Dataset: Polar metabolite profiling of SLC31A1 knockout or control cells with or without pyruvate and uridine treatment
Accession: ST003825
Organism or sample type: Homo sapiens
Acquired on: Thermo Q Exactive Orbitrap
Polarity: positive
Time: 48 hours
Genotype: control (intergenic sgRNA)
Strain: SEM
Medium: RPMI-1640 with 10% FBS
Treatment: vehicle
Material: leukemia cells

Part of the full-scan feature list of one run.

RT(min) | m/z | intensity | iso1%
10.53 | 351.074 | 4.6e4 | -
10.53 | 505.118 | 4.6e4 | -
10.53 | 389.129 | 4.0e4 | -
10.53 | 417.064 | 3.3e4 | -
10.55 | 304.066 | 3.8e5 | 15
10.55 | 348.055 | 3.2e5 | -
10.55 | 261.072 | 2.7e5 | -
10.55 | 319.063 | 2.1e5 | -
10.55 | 426.123 | 2.1e5 | -
10.55 | 184.049 | 2.1e5 | -
10.55 | 318.092 | 2.0e5 | -
10.55 | 289.055 | 2.0e5 | -
10.55 | 259.045 | 1.7e5 | -
10.55 | 312.092 | 1.6e5 | -
10.55 | 431.078 | 1.5e5 | -
10.55 | 424.108 | 1.2e5 | -
10.55 | 306.081 | 1.2e5 | -
10.55 | 522.202 | 8.5e4 | -
10.55 | 300.092 | 7.9e4 | -
10.55 | 314.087 | 6.1e4 | -
10.55 | 476.114 | 6.0e4 | -
10.55 | 362.107 | 5.1e4 | -
10.55 | 449.103 | 4.4e4 | -
10.55 | 404.059 | 4.3e4 | -
10.55 | 285.093 | 4.3e4 | -
10.55 | 475.068 | 3.7e4 | -
10.55 | 346.056 | 3.7e4 | -
10.58 | 305.049 | 2.4e5 | -
10.58 | 274.056 | 1.7e5 | -
10.58 | 301.053 | 1.3e5 | -
10.58 | 373.075 | 1.3e5 | -
10.58 | 271.044 | 1.1e5 | -
10.58 | 200.056 | 1.0e5 | -
10.58 | 245.065 | 9.9e4 | -
10.58 | 383.117 | 8.7e4 | -
10.58 | 318.080 | 8.4e4 | -
10.58 | 195.076 | 8.4e4 | -
10.58 | 225.039 | 8.1e4 | -
10.58 | 388.029 | 8.0e4 | -
10.58 | 171.005 | 7.9e4 | -
